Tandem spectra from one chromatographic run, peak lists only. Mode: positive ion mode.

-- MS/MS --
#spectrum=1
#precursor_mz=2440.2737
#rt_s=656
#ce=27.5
833.587|13
832.585|62
808.586|8
774.516|11
773.510|63
749.515|8
651.526|4
650.520|24
649.519|100
627.538|6
625.523|12
489.239|3
341.306|5
198.090|12
185.077|4
184.074|51

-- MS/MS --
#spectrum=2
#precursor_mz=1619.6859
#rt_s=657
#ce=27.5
810.602|5
184.074|100

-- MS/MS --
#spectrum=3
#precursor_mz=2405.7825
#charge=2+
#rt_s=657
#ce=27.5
1839.451|13
1765.217|11
1394.659|11
834.593|27
833.589|70
832.584|100
811.604|26
810.605|69
809.593|20
808.588|24
783.576|27
782.563|40
775.523|23
774.513|42
773.516|61
749.511|27
723.499|18
651.536|13
650.522|58
649.520|88
625.527|17
599.506|16

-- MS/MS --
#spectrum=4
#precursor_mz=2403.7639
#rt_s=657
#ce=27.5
947.312|5
833.590|33
832.584|53
783.575|13
782.576|24
775.525|8
774.515|22
773.511|46
749.507|5
724.499|8
723.497|15
651.524|9
650.521|46
649.519|100
628.542|6
627.541|12
625.516|7
600.505|9
599.503|31
577.523|7
198.089|15
184.074|52

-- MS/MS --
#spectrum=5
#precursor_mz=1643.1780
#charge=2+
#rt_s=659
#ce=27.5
833.588|37
832.585|64
774.515|30
773.512|54
650.522|49
649.519|100
628.544|4
627.538|7
489.238|3
341.307|4

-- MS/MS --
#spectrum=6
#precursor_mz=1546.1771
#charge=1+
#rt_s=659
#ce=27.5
184.074|100

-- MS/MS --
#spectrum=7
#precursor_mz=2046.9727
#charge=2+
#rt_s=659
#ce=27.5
3065.278|3
2696.682|4
2441.254|3
834.597|6
833.588|26
832.586|83
775.525|3
774.510|18
773.510|49
651.527|4
650.523|28
649.519|100
627.540|7
341.304|4

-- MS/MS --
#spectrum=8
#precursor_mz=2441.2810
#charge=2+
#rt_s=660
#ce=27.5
4176.516|20
833.588|61
832.584|100
774.519|21
773.513|82
650.526|29
649.523|95
632.352|15
545.121|13
471.650|15
400.443|11
354.903|11

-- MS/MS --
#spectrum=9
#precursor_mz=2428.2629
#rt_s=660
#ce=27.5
2042.300|14
1266.104|15
1125.119|15
833.591|14
832.588|52
782.583|13
774.504|13
773.513|41
771.184|12
650.521|24
649.521|100
626.535|15
286.174|11
198.089|10
184.074|62
178.534|7
172.403|7

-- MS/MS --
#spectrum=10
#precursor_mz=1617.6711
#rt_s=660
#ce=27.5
833.592|9
832.588|26
808.582|11
774.504|9
773.515|38
749.510|10
723.498|7
650.519|19
649.520|100
625.520|15
599.502|15
377.446|7
341.309|8
264.270|33
229.929|5
208.664|5
198.090|6
184.074|37
146.982|34
118.184|4

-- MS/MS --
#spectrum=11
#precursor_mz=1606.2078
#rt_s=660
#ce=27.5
782.577|4
773.512|3
650.520|5
649.522|13
599.507|4
198.090|4
184.074|100
146.982|7
125.000|4

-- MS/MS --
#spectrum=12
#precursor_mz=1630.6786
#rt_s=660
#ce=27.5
976.919|4
832.584|15
808.585|9
773.511|18
749.515|6
650.527|7
649.520|51
625.522|9
537.604|4
447.271|3
351.337|4
240.079|3
198.090|5
184.074|100
146.982|17
125.000|3

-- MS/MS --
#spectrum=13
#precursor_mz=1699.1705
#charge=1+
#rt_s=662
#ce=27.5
810.600|3
626.522|4
625.519|4
184.074|100
146.982|5
125.000|3

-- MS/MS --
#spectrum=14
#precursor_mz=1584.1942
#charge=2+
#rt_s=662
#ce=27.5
3143.541|17
2925.090|12
2808.772|12
1795.281|12
1584.192|13
1455.122|11
1257.667|11
1190.885|14
810.594|21
809.587|63
808.585|92
787.610|24
786.603|51
750.516|40
749.508|60
626.522|32
625.518|100
604.540|12
603.543|18
506.360|12
502.333|31
341.309|11

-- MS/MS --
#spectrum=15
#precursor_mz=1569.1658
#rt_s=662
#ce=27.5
1230.990|4
783.580|4
750.509|5
749.516|4
723.498|6
683.567|4
625.520|8
600.508|5
599.504|5
542.631|4
185.076|3
184.074|100
146.982|12

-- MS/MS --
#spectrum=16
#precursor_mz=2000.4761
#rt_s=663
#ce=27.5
1643.745|8
1121.526|6
833.587|10
832.585|14
810.583|8
809.586|22
808.586|58
786.609|6
774.513|12
773.517|20
750.516|21
749.512|55
650.519|11
649.516|41
638.760|7
626.525|29
625.519|100
604.539|11
603.537|23
198.090|17
184.074|99
146.982|46

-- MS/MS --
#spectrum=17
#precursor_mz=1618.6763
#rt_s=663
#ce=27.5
1541.354|5
1414.306|6
1271.611|5
1258.357|5
940.368|5
832.589|27
808.588|30
773.510|35
757.472|4
750.526|5
749.514|30
650.523|6
649.519|100
627.538|8
626.522|7
625.520|64
619.615|5
603.536|12
500.104|4
198.090|9
184.074|20
146.982|45

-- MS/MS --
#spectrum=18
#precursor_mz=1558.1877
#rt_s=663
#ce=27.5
975.327|6
964.819|6
923.739|6
451.691|5
317.937|5
237.106|5
223.390|5
222.858|4
193.055|4
185.077|10
184.074|100
163.539|3
141.427|4

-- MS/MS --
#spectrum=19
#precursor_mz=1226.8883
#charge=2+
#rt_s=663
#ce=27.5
2256.522|92
1972.153|99
1732.526|100
1039.445|91
816.985|97
623.253|72
587.281|85
576.616|80
526.408|67
402.560|67
304.442|62
232.118|55
220.425|56
210.382|56
199.257|47
184.074|53

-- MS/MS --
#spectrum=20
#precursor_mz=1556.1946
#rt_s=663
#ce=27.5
1493.620|5
1487.533|5
285.024|3
184.074|100
125.000|3

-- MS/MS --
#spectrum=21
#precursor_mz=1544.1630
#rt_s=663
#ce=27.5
1170.852|4
826.779|4
730.786|3
184.074|100
125.000|3

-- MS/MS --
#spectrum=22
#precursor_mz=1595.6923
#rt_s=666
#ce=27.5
809.588|8
808.585|12
786.605|3
750.517|10
749.512|14
626.521|19
625.519|27
604.541|5
603.536|8
198.089|4
184.074|100
146.982|19
125.000|3

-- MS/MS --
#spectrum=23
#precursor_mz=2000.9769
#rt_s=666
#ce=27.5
1238.137|12
850.496|11
832.594|13
809.587|27
808.591|56
773.510|22
750.513|26
749.513|49
650.523|14
649.521|35
626.528|46
625.519|100
603.543|20
408.324|9
303.594|9
293.972|8
285.913|8
264.720|8
219.408|8
198.090|15
184.074|84
146.982|59

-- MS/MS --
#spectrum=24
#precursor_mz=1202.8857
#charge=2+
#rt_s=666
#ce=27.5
2276.152|27
1899.871|24
1427.950|23
921.154|18
810.598|21
809.590|72
808.587|71
751.516|28
750.509|87
749.511|85
627.528|31
626.522|98
625.518|100
603.544|29
433.255|19
335.763|15
230.039|13
213.949|15
208.628|13
184.074|66
178.998|13

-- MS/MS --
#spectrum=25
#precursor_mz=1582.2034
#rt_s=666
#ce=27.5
1550.535|4
1221.183|5
360.775|4
251.624|3
185.078|3
184.074|100
164.373|3
125.001|3

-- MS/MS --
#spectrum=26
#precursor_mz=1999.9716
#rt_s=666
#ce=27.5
1689.454|17
929.751|17
832.576|19
809.585|23
808.582|66
773.505|24
750.513|29
749.506|79
649.525|49
626.521|20
625.520|100
603.531|15
423.689|14
397.729|16
325.383|14
302.589|12
198.091|15
184.074|51
183.193|11
146.982|54

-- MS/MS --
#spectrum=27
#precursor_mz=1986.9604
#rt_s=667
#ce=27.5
1424.464|10
1058.266|9
808.581|62
749.510|47
625.517|100
612.417|8
603.537|20
506.361|14
502.334|11
222.991|7
204.450|6
198.089|19
184.074|53
146.982|30

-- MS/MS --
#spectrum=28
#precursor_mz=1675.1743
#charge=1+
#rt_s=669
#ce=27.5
185.077|5
184.074|100
125.000|3

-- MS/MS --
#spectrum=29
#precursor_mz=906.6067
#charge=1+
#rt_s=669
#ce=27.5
827.225|11
711.702|11
507.405|8
507.305|10
434.843|9
151.902|9
91.952|100

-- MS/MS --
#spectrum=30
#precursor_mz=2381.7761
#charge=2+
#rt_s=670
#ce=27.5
1595.178|9
1594.192|8
810.593|11
809.588|47
808.585|100
800.619|4
786.604|4
751.516|4
750.515|24
749.512|59
627.523|3
626.522|25
625.519|62
604.538|5
603.537|12

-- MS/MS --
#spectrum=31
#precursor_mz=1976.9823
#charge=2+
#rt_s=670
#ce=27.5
1595.199|7
1594.181|8
1573.197|5
1572.213|6
810.604|4
809.588|30
808.585|100
800.621|5
787.607|11
786.602|43
750.513|15
749.512|54
626.521|16
625.518|56
604.543|4
603.537|11
502.334|3

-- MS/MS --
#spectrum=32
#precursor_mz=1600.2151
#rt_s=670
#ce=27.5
506.363|5
502.331|10
198.090|5
185.078|12
184.074|100
125.000|3

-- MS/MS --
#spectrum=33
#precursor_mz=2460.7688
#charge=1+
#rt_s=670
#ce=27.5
786.600|10
184.074|100

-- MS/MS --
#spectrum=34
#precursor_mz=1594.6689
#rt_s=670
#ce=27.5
809.590|6
808.585|45
750.513|4
749.512|52
626.521|9
625.519|100
604.538|3
603.537|27
465.238|4
198.090|5
184.074|7
146.982|49

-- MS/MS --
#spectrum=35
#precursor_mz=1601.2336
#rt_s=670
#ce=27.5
502.332|7
198.090|6
186.078|5
185.078|17
184.074|100
125.000|3

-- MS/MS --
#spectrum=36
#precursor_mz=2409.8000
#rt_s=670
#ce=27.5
878.515|5
786.600|13
625.521|5
502.331|4
419.002|4
407.396|4
403.577|4
185.763|3
184.074|100

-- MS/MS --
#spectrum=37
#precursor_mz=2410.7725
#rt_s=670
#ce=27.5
786.600|9
185.077|3
184.074|100

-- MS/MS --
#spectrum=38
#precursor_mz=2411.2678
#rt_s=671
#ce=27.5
787.610|5
786.605|11
185.077|7
184.074|100

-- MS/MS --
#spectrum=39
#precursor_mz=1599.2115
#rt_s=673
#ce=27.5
185.078|8
184.074|100
125.000|3

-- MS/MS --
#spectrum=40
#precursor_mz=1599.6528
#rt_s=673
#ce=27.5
502.331|4
185.078|9
184.074|100
125.000|3

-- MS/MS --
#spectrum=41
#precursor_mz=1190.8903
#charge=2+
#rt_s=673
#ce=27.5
1359.504|4
809.591|6
808.583|25
787.617|4
786.611|9
750.514|7
749.511|22
626.522|9
625.521|29
613.118|4
604.536|4
603.541|7
591.491|3
514.248|3
502.333|5
184.074|100

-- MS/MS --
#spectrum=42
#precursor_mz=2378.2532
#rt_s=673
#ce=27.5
1509.522|6
1199.394|7
1198.869|24
1198.376|10
825.555|7
824.552|13
808.590|17
806.074|7
805.580|13
800.611|9
786.603|10
765.472|7
749.515|10
664.271|7
626.526|8
625.523|20
603.541|13
506.362|26
503.334|7
502.330|29
198.090|27
184.074|100

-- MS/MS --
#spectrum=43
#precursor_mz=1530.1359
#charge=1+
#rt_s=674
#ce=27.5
184.074|100

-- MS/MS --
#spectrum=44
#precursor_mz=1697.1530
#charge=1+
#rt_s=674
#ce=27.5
1497.033|20
808.582|43
749.506|33
625.517|100
603.539|24
550.463|18
470.568|17
332.303|18
277.622|18
227.534|16
146.982|41
137.411|11
124.737|9

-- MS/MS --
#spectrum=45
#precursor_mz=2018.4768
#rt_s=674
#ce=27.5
1881.090|4
808.592|6
787.607|7
786.606|7
346.771|3
184.074|100

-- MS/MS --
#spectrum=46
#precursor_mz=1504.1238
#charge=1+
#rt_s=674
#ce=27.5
574.553|4
486.509|3
476.551|3
184.074|100

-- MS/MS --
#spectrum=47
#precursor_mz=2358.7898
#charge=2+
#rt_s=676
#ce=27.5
1573.207|12
1572.205|26
809.590|3
808.583|9
800.620|6
787.606|23
786.604|100
749.512|4
625.519|6

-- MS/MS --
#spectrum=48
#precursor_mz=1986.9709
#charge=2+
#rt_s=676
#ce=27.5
1595.179|4
1594.177|7
810.590|4
809.588|33
808.585|100
800.618|4
750.515|19
749.512|62
626.522|19
625.519|73
604.541|4
603.537|16

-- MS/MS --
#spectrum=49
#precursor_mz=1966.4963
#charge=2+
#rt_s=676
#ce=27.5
1574.200|6
1573.209|20
1572.197|18
808.585|6
800.623|5
788.609|9
787.606|48
786.604|100
625.518|3
524.372|4

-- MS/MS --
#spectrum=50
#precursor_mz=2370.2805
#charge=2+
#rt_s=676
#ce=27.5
1596.207|6
1595.180|13
1594.173|13
1573.190|4
1572.192|7
810.590|13
809.587|40
808.586|100
801.622|3
800.618|10
787.606|12
786.604|39
751.515|6
750.517|18
749.512|49
749.378|3
626.523|21
625.518|44
604.539|3
603.532|8

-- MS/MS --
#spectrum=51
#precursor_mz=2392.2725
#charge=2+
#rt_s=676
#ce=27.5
1595.167|6
1594.171|6
834.600|5
833.589|9
832.584|14
810.587|7
809.587|42
808.585|100
800.620|5
774.522|4
773.510|10
751.523|5
750.516|22
749.512|57
650.525|6
649.519|10
627.528|5
626.521|23
625.519|55
604.540|7
603.541|10
465.238|3

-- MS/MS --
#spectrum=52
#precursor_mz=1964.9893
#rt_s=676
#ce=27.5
808.587|3
786.605|12
625.521|4
184.074|100

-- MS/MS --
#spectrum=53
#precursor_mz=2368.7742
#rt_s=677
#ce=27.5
1426.925|4
1099.286|4
1064.521|4
810.591|6
809.589|18
808.585|49
786.610|7
750.509|14
749.513|41
723.491|6
626.520|20
625.518|68
604.545|8
603.540|14
599.503|7
553.943|4
515.239|3
293.651|3
198.090|14
185.077|5
184.074|100

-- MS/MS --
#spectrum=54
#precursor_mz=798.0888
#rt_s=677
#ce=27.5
184.074|100
86.097|5

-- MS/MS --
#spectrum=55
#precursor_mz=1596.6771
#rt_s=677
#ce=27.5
810.598|5
809.589|5
808.583|4
750.515|6
749.511|5
627.525|4
626.522|11
625.518|10
184.074|100
146.982|11
125.000|3

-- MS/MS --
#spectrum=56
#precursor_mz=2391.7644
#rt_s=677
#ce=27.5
1523.307|14
808.592|70
773.518|21
750.518|15
749.509|83
741.073|12
727.390|13
649.523|17
626.525|33
625.519|95
603.539|27
540.239|11
328.133|9
310.039|9
260.198|10
198.089|22
184.074|100

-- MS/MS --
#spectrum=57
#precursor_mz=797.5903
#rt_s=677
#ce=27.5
614.516|3
378.986|3
185.078|13
184.074|100
146.982|5
91.955|12
91.948|13
86.097|6

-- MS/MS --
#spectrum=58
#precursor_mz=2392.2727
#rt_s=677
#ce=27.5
832.591|13
809.594|26
808.584|91
750.516|12
749.508|69
649.524|27
626.524|25
625.518|100
603.539|30
505.609|9
410.405|10
301.376|8
240.821|9
227.283|7
198.090|21
184.074|82
171.397|6

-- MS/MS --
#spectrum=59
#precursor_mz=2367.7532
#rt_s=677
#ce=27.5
979.540|4
954.549|5
809.588|17
808.586|45
786.612|6
782.567|5
750.517|13
749.514|34
745.106|5
723.505|6
626.527|16
625.517|56
603.539|18
599.503|5
503.665|4
208.699|3
198.089|10
185.077|5
184.074|100
179.091|3

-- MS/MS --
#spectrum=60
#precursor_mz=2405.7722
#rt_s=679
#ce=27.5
1923.192|13
810.583|14
809.589|53
808.590|86
751.524|21
750.518|34
749.514|74
649.519|23
627.532|15
626.520|48
625.522|100
603.535|20
417.322|10
333.207|10
284.386|10
198.090|16
184.074|45

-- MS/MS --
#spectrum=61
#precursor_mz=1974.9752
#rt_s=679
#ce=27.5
925.903|12
809.596|23
808.585|84
782.573|22
750.521|17
749.509|71
626.521|22
625.516|93
616.855|9
603.536|25
551.683|11
412.714|9
378.116|8
268.153|8
249.704|7
198.090|18
184.074|100
172.877|6
146.982|56
144.115|6

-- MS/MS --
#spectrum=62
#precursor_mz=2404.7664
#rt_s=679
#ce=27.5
2150.755|16
1487.532|12
1161.059|14
809.590|49
808.585|92
750.514|29
749.514|60
649.521|19
627.528|12
626.524|40
625.519|100
604.537|13
445.000|10
438.420|11
198.090|12
193.527|7
186.515|9
184.074|86

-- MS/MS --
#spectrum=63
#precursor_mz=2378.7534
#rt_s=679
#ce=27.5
809.592|17
808.586|38
751.520|7
750.516|13
749.510|47
637.534|7
627.528|12
626.525|27
625.521|58
603.538|20
506.364|10
502.329|10
438.830|6
361.376|6
352.719|6
273.854|5
249.224|5
216.832|5
198.089|16
184.074|100
167.070|4

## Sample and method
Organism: Mus musculus
Acquired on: Thermo Q Exactive Orbitrap
Medium: linoleic acid-enriched diet
Treatment: dimethyl fumarate
Material: blood plasma
Sample: sample source: Plasma; diet: LA; chromatography: Reversed phase; Thermo Acclaim C30 (150 x 2.1mm,3um)
Study: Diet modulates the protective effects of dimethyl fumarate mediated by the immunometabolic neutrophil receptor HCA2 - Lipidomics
